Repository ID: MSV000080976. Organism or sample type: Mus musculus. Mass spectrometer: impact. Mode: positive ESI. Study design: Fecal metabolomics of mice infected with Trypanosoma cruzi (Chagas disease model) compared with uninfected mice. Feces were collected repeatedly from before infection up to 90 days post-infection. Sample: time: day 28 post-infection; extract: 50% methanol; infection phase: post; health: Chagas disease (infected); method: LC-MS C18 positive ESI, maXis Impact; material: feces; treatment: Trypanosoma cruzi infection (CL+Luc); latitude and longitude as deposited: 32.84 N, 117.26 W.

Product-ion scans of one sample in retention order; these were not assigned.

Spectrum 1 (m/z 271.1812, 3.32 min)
84.086	250
107.054	999
108.058	98
112.117	406
113.076	104
135.049	148
148.056	92
150.072	459
151.078	80
155.123	557
163.079	326
165.096	165
191.074	433
206.122	155

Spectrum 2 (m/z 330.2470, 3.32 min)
72.087	104
84.086	39
86.102	347
120.087	58
123.048	38
128.112	173
129.107	39
164.074	80
165.078	71
171.154	164
173.133	999
174.136	54
201.126	37
268.134	47

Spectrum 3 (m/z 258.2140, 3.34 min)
70.071	35
81.075	48
93.075	14
95.091	49
107.091	12
121.105	24
123.122	14
140.112	15
147.121	18
222.190	400
223.192	46
238.182	14
240.200	999
241.202	96

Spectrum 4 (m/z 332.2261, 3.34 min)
72.087	23
84.087	33
86.102	452
110.076	46
116.075	24
120.085	66
121.071	29
123.047	36
128.111	165
129.108	24
149.064	34
161.066	27
173.133	999
174.135	65

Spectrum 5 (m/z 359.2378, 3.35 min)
86.102	893
120.086	157
141.106	776
155.121	703
166.091	258
182.085	325
183.116	431
187.111	162
188.074	200
200.095	270
200.143	999
212.096	184
255.068	236
279.070	186

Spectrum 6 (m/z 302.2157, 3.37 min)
86.102	999
87.104	52
102.096	75
107.054	65
110.075	55
132.107	142
143.122	761
144.125	62
159.096	49
171.117	47
189.127	72
202.112	80
216.127	48
218.158	135

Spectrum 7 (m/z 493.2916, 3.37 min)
112.117	94
119.054	88
129.143	109
155.123	361
214.195	114
229.206	278
251.074	271
265.089	999
266.093	192
322.147	84
421.215	85
450.240	86
464.257	140
466.271	205

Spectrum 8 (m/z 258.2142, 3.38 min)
70.071	42
81.076	56
84.087	35
95.090	39
120.086	53
123.084	33
137.101	35
222.188	326
223.193	70
225.094	60
238.186	33
240.200	999
241.202	119
251.077	51

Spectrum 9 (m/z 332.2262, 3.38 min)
86.102	697
110.075	134
120.085	242
123.049	860
132.107	255
147.049	170
149.064	417
161.062	207
171.154	181
173.064	158
173.133	999
219.138	234
242.064	138
243.065	178

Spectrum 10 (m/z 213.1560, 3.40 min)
79.060	162
83.055	45
91.059	82
93.075	315
95.055	47
97.070	56
105.050	53
105.075	41
107.091	187
133.106	112
135.121	999
136.125	80
149.137	62
177.131	37

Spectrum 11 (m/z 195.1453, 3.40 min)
79.060	149
81.075	64
83.055	38
91.059	72
93.075	207
105.050	120
105.075	75
107.054	56
107.090	199
131.090	37
133.106	125
135.050	57
135.122	999
136.126	69

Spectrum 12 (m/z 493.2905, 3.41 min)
86.103	133
112.117	133
129.144	141
136.080	152
155.122	426
229.159	349
229.206	298
237.127	144
251.073	289
265.095	999
266.096	204
279.135	171
466.271	315
478.271	130

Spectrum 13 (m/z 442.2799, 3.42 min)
72.087	51
107.054	118
149.064	48
205.138	175
206.122	999
207.125	140
220.137	75
223.148	46
276.211	125
277.195	166
278.198	32
294.221	109
425.246	89
426.249	25

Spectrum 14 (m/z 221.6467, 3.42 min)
72.087	30
105.050	30
107.054	999
108.058	77
116.054	45
121.069	40
134.065	59
144.049	89
148.045	37
149.064	31
162.059	552
163.063	54
206.121	234
207.125	22

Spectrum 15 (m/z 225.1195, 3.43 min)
91.059	379
105.075	146
107.054	328
108.058	217
117.074	173
119.090	786
133.106	242
135.068	197
137.100	504
145.053	315
161.101	136
162.059	525
163.063	999
164.064	138

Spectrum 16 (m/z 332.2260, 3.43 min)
70.071	44
86.102	518
87.061	34
110.075	45
120.085	70
128.112	121
132.106	86
146.065	33
172.098	51
173.074	36
173.132	999
174.135	133
219.141	35
245.189	44

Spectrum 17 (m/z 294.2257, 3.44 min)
72.087	108
84.085	50
107.054	360
110.077	80
120.085	109
149.066	67
162.058	58
163.091	683
181.101	908
182.103	133
206.121	999
207.123	118
217.053	49
277.196	96

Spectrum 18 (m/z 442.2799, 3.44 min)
72.087	54
107.054	116
149.064	47
205.137	170
206.121	999
207.125	136
220.137	71
223.147	43
276.210	109
277.195	158
278.198	28
294.221	98
425.246	76
426.249	22

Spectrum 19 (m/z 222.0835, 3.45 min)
107.054	119
116.054	71
134.065	110
135.068	11
144.049	170
145.052	15
148.043	63
162.059	999
163.062	66
206.122	25

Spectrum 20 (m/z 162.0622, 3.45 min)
89.044	215
92.055	19
94.069	14
105.050	20
107.054	25
116.054	480
117.058	28
120.049	60
129.048	20
133.056	11
134.064	77
144.049	273
145.053	22
162.059	999

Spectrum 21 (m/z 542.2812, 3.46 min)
187.148	390
199.148	277
200.096	228
218.106	360
236.117	999
251.143	152
265.158	420
279.174	415
293.153	153
295.169	319
313.179	422
331.190	261
349.201	232
458.231	228

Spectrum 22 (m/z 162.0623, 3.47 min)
89.044	237
90.047	31
91.059	22
92.056	26
94.070	26
105.050	26
106.070	28
116.054	616
117.058	44
120.049	54
129.050	27
134.065	63
144.049	254
162.060	999

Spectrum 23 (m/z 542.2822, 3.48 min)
86.102	100
187.148	234
200.095	97
215.142	90
218.107	146
236.117	999
237.122	106
265.158	152
279.174	207
295.169	108
313.179	175
331.190	117
349.200	245
458.231	86

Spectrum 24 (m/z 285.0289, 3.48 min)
65.045	20
92.055	713
93.058	29
108.049	999
109.053	53
110.065	153
120.061	31
130.022	108
132.017	31
152.020	70
156.016	993
157.019	56
158.014	25
219.045	20

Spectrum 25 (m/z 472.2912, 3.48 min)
137.064	187
205.138	182
206.122	999
207.125	146
235.148	159
236.132	881
237.135	146
276.210	145
277.195	178
294.221	140
306.221	148
307.206	173
324.232	118
455.257	190

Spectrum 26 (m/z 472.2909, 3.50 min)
107.054	103
137.064	221
205.137	159
206.122	999
207.125	141
235.148	148
236.132	838
237.135	133
276.210	126
277.195	162
294.221	122
306.221	119
307.206	142
455.257	156

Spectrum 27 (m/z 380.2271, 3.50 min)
74.066	40
86.102	188
101.076	103
120.086	75
124.116	17
126.096	15
126.132	14
142.127	164
143.124	76
166.091	42
169.138	40
187.148	999
188.151	101
215.143	29

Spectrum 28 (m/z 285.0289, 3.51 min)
80.055	32
86.011	45
92.055	633
108.049	999
109.053	50
110.066	93
120.060	37
130.021	121
132.016	110
152.021	623
153.023	39
156.016	859
157.019	48
158.014	31

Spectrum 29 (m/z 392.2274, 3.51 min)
86.065	55
86.102	198
88.081	139
98.102	931
120.085	196
142.126	53
155.123	163
166.090	94
171.154	405
172.158	53
181.137	68
199.149	999
200.152	109
319.175	281

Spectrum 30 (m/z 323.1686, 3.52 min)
96.086	31
110.077	13
120.086	12
124.080	228
125.084	19
136.080	353
137.083	28
138.096	19
148.081	20
152.076	16
164.075	999
165.079	86
182.085	162
183.089	13

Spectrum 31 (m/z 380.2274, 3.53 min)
74.066	48
86.102	270
101.076	116
110.075	35
120.086	117
126.134	25
142.127	230
143.124	80
166.091	59
169.138	29
187.148	999
188.152	70
215.143	27
267.136	28

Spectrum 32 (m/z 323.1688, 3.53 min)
81.076	13
86.102	18
96.086	48
120.086	19
124.080	260
125.084	19
136.080	357
137.083	33
138.095	15
152.078	13
164.075	999
165.079	72
182.085	172
245.134	16

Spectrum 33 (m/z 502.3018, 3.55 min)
72.087	60
137.064	199
179.074	42
235.148	176
236.132	999
237.135	157
250.146	77
253.158	60
306.221	160
307.205	177
308.209	38
324.232	123
485.266	88
486.269	30

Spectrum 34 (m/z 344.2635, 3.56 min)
72.087	336
85.034	89
86.102	999
119.090	79
120.085	79
132.105	103
137.101	76
147.085	178
165.095	114
182.053	90
185.169	659
213.164	120
245.190	253
297.078	246

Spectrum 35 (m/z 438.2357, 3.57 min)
86.066	216
86.102	212
120.085	136
132.070	999
147.048	736
201.059	171
204.105	340
206.122	624
245.154	413
256.064	133
277.194	181
292.206	127
294.221	223
323.095	98

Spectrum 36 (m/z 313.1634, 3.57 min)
103.058	93
120.086	999
123.049	98
130.070	104
140.075	74
149.066	92
156.085	80
156.107	173
162.063	75
245.139	83
249.092	73
255.072	298
256.080	106
311.147	100

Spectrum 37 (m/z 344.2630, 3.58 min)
72.087	180
85.034	334
86.102	999
110.075	113
119.090	224
120.085	135
132.108	109
137.100	179
147.085	330
165.095	216
185.169	513
245.189	206
255.069	169
297.080	118

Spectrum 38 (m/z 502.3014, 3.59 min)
86.102	132
137.063	206
162.059	361
206.123	141
235.146	136
236.132	999
237.135	145
245.153	133
250.148	131
306.220	146
324.231	153
423.323	169
485.265	127
500.291	125

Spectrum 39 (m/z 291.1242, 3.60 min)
120.085	167
130.070	505
144.085	938
146.064	300
155.077	111
156.086	147
158.063	493
162.059	127
168.085	243
170.100	999
188.075	280
192.108	126
243.153	160
289.161	139

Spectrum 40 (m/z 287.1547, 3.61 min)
92.055	143
105.074	65
107.054	56
108.050	211
119.091	71
130.070	61
156.016	140
158.063	123
160.085	53
161.138	65
215.129	999
216.134	92
239.159	74
243.152	75

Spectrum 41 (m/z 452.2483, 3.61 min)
86.102	97
100.081	298
120.085	44
146.086	999
147.088	81
156.070	107
169.137	24
213.164	60
239.177	28
241.158	71
259.168	230
260.172	30
279.172	29
287.162	28

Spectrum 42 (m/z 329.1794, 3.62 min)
123.050	196
125.077	179
128.076	167
147.121	106
149.062	157
151.055	660
152.075	776
157.107	101
162.061	95
170.085	211
197.096	98
259.119	157
282.147	999
283.149	97

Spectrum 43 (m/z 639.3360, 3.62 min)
116.075	385
120.085	326
218.106	325
236.116	287
263.143	999
265.157	313
279.137	288
293.152	323
295.168	601
313.178	563
323.163	472
331.188	502
341.173	344
470.231	266

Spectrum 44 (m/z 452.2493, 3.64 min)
86.102	81
100.081	360
101.084	26
120.086	27
146.086	999
147.088	70
156.070	81
169.138	20
213.164	62
241.158	54
259.169	183
260.172	27
279.172	20
287.163	20

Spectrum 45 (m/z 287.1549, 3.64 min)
84.086	20
92.054	32
110.073	19
119.088	18
120.085	19
130.071	20
156.015	25
157.086	32
158.065	53
215.129	999
216.132	90
239.159	17
243.153	21
285.164	22

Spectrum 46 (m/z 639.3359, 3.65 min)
116.075	345
120.085	262
218.106	251
236.116	387
263.143	999
265.158	325
279.137	290
293.152	296
295.169	531
313.178	520
323.163	407
331.190	400
341.174	334
470.230	217

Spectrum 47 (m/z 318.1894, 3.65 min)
84.086	109
120.087	130
123.049	90
130.070	311
132.085	407
142.071	114
144.086	374
146.064	115
159.096	999
160.081	97
162.059	131
170.064	254
228.053	159
252.197	90

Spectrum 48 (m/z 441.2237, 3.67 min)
86.103	195
98.065	463
115.091	205
120.085	275
147.048	756
157.113	541
204.105	492
206.121	472
225.094	999
226.095	193
229.159	227
267.105	459
285.116	487
292.207	191

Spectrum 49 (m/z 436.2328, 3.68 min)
120.085	360
130.091	214
145.033	135
146.040	129
147.049	495
204.104	385
275.179	222
290.085	152
291.068	551
292.204	239
348.126	999
349.128	242
363.198	148
419.200	453

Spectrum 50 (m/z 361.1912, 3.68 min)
86.103	86
107.053	28
120.085	39
123.083	30
130.069	31
130.092	35
137.064	38
145.106	31
156.084	27
211.152	26
289.165	999
290.168	86
303.180	28
361.186	863

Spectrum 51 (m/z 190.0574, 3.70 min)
89.044	37
116.054	611
117.057	45
126.040	12
134.064	13
144.008	12
144.049	999
145.051	75
146.059	12
154.042	12
162.059	885
163.062	58
172.041	10
190.055	23

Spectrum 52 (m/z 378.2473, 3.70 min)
70.072	79
72.087	105
86.102	428
120.086	999
121.089	90
172.120	124
176.111	113
185.170	210
187.148	339
217.139	101
221.134	85
229.158	114
233.165	93
304.150	97

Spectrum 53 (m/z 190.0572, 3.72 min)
89.044	63
116.054	689
117.057	40
126.039	13
134.066	12
144.049	999
145.052	69
162.059	857
163.062	55
190.055	18

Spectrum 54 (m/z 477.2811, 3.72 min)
86.102	61
116.075	308
120.085	392
121.088	35
126.027	31
142.126	47
187.148	999
188.150	101
193.125	39
215.142	282
216.146	43
263.142	291
264.145	53
354.231	71

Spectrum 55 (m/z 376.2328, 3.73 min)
70.071	233
86.102	217
110.077	66
120.085	410
145.106	60
147.121	54
166.090	55
183.153	88
188.074	59
217.138	74
233.166	59
263.142	999
264.146	143
303.144	213

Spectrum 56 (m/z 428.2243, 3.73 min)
86.102	185
120.085	325
123.123	267
137.064	207
159.071	352
159.097	175
216.127	999
217.131	251
236.133	420
250.145	236
255.114	193
273.125	718
298.217	337
382.276	180

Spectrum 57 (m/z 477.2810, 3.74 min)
86.102	73
101.076	56
116.075	351
120.085	427
121.089	40
142.127	49
187.148	999
188.151	118
215.143	274
216.146	38
263.142	288
264.144	59
354.230	27
407.230	24

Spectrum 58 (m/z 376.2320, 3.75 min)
70.071	231
86.102	161
110.076	58
120.086	881
121.089	60
166.091	72
172.119	92
183.153	94
217.141	159
219.151	60
263.143	999
264.147	125
279.175	99
303.146	73

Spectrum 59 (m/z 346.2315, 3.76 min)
85.034	999
86.102	113
95.090	110
110.076	106
121.106	282
139.116	527
144.106	150
185.121	290
203.132	602
241.146	214
269.140	104
287.153	155
299.105	98
327.097	98

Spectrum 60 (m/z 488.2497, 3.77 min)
86.101	36
108.049	90
120.085	52
122.065	139
126.060	87
138.059	207
148.044	27
166.054	999
166.091	29
167.057	104
170.122	83
251.143	28
295.169	115
341.175	29

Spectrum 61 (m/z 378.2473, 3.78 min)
70.071	112
72.088	117
86.102	362
120.086	999
121.088	96
147.122	92
166.092	113
172.119	98
185.168	365
187.149	114
217.139	97
263.142	220
264.144	76
279.175	94

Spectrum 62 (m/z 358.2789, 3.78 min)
86.102	999
87.106	76
96.050	102
103.058	88
105.074	145
110.075	120
119.091	75
123.048	83
130.090	154
132.108	111
147.121	117
199.184	363
216.127	105
245.191	127

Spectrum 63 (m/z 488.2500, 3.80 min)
86.102	46
108.050	106
120.086	63
122.065	149
126.059	108
138.060	200
148.043	45
166.054	999
166.091	33
167.057	118
170.122	70
251.144	34
295.169	112
341.174	32

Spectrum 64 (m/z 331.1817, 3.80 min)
107.055	24
107.092	26
120.086	19
130.070	23
146.063	25
159.121	18
201.117	28
216.126	19
259.155	999
260.158	110
269.193	22
280.051	19
329.179	17
329.219	23

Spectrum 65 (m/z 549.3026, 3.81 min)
86.102	72
100.081	99
116.075	270
120.085	212
146.086	999
147.089	65
159.095	65
239.179	122
259.169	859
260.172	121
263.142	480
264.146	79
287.162	377
288.164	69

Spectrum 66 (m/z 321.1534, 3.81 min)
86.101	79
110.076	28
134.065	33
146.065	155
162.059	999
163.063	120
164.073	48
190.053	66
229.137	29
243.115	64
257.132	75
258.116	36
275.143	47
285.127	96

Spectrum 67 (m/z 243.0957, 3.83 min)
103.059	60
118.070	50
130.070	110
145.080	198
157.068	42
170.075	253
172.091	999
173.094	79
190.102	41
198.070	783
199.072	83
200.085	118
216.080	682
217.084	59

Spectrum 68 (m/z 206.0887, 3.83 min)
91.060	11
118.068	29
128.054	314
129.056	26
132.049	128
133.051	12
146.064	999
147.068	74

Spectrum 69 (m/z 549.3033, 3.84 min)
86.101	64
100.081	146
116.075	269
120.085	199
146.086	999
147.089	61
239.177	69
241.160	45
259.168	796
260.171	115
263.142	386
264.145	85
287.163	354
288.168	54

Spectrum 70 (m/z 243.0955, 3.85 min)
103.059	73
118.070	50
130.070	132
145.081	172
157.068	60
170.075	295
172.091	999
173.093	77
190.100	40
198.070	819
199.073	110
200.085	102
216.080	554
217.084	47

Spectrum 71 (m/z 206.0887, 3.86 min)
105.050	13
105.074	12
107.054	28
118.069	35
128.016	13
128.054	327
129.057	41
132.049	129
145.068	15
146.064	999
147.068	61
162.059	12

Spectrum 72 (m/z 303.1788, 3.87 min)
105.075	80
120.086	140
121.095	76
124.079	139
131.089	66
133.104	70
138.095	103
144.145	153
162.058	94
162.096	75
180.106	999
192.109	63
255.116	67
258.125	60

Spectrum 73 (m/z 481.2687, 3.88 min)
85.034	377
120.086	98
126.026	580
144.106	131
149.136	207
167.148	174
180.105	151
231.162	344
269.178	214
297.171	118
302.144	181
355.261	155
356.246	999
357.247	223

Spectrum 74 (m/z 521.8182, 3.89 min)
86.103	123
117.060	63
120.085	308
143.124	94
171.117	123
185.094	66
200.095	114
218.106	999
228.090	118
229.160	71
245.115	91
313.177	129
331.190	253
428.267	76

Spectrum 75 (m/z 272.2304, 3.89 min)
85.034	61
95.091	169
98.104	59
105.075	115
109.107	53
111.088	58
121.069	68
131.090	70
144.087	63
145.105	70
180.100	56
222.189	280
254.214	999
255.219	203

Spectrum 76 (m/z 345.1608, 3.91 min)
84.087	67
86.102	64
116.076	69
137.068	55
159.095	71
166.090	189
184.099	68
273.133	999
274.138	97
287.152	150
299.103	88
309.090	84
327.100	96
345.156	939

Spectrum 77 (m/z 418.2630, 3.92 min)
72.087	174
86.102	193
107.054	484
127.091	229
137.064	959
159.096	502
220.137	999
221.139	392
237.162	455
250.148	668
251.150	263
259.169	360
267.174	392
268.178	173

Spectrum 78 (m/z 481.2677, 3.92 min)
86.102	136
110.075	280
116.075	127
120.086	256
126.027	161
156.080	391
180.106	395
187.148	246
312.193	126
356.245	183
436.286	124
438.296	221
479.219	213
479.284	999

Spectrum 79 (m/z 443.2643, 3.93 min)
86.102	13
107.054	179
116.112	10
130.127	223
131.131	20
149.064	44
180.106	10
206.121	999
207.124	146
277.194	100
278.179	221
279.182	38
295.205	343
296.208	73

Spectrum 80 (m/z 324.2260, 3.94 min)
86.102	317
91.060	246
105.075	470
107.054	155
119.090	263
131.090	513
132.106	200
133.106	999
147.122	495
149.101	373
151.080	248
151.116	220
175.116	280
193.126	177

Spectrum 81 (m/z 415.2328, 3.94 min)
72.086	108
86.102	117
107.054	331
137.064	764
143.122	143
149.064	131
179.074	125
220.137	999
221.140	144
237.164	605
250.147	768
251.149	136
267.174	449
413.251	215

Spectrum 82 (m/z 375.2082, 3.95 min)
105.075	19
110.076	21
120.086	46
121.107	18
133.107	18
135.122	19
156.107	18
210.132	24
268.098	19
273.162	32
303.181	999
304.183	141
305.185	21
317.196	21

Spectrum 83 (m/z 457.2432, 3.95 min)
86.102	60
107.054	200
126.096	267
143.122	143
144.106	263
199.186	49
206.121	999
207.125	150
227.179	45
229.159	105
291.174	117
292.157	190
309.184	482
310.186	108

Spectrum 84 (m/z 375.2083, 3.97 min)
84.085	34
93.073	24
120.085	34
121.107	23
133.106	30
135.121	42
145.107	26
147.083	28
149.138	24
210.130	49
273.166	37
303.182	999
304.183	142
317.196	29

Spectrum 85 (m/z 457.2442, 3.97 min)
86.102	287
107.054	210
116.076	142
126.096	353
143.121	145
144.106	225
180.106	171
199.183	139
206.122	999
207.125	154
229.159	182
291.173	137
292.156	132
309.184	423

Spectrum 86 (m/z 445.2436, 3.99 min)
72.087	58
137.064	667
138.067	55
151.079	17
179.074	114
180.078	18
206.122	28
249.163	16
250.147	999
251.150	163
252.153	14
267.174	731
268.177	117
269.179	12

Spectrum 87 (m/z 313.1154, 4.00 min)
72.088	130
84.087	163
86.101	586
107.055	999
109.105	150
132.106	519
133.106	175
145.068	131
173.064	158
221.099	256
231.084	330
249.093	165
259.081	226
277.090	396

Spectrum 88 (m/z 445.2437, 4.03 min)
72.086	105
120.085	65
137.064	671
140.075	101
179.075	139
180.107	71
206.123	195
250.147	999
251.150	152
253.158	140
267.173	672
268.176	118
295.206	61
445.237	74

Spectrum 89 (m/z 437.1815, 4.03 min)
72.088	57
86.103	58
180.107	54
206.120	78
263.082	51
346.074	50
349.072	102
366.100	108
378.100	999
379.104	234
420.147	425
421.149	79
435.198	47
437.175	106

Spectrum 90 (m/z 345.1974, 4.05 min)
130.069	14
140.075	16
147.121	16
156.106	32
157.107	15
159.121	18
215.131	17
228.052	65
229.059	15
273.115	18
273.170	999
274.174	100
275.175	16
309.092	26

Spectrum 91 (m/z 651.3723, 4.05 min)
229.158	405
264.126	863
282.137	560
311.178	434
339.174	416
341.189	685
359.199	999
369.184	531
377.209	430
387.194	673
405.204	465
452.256	305
482.267	336
500.278	313
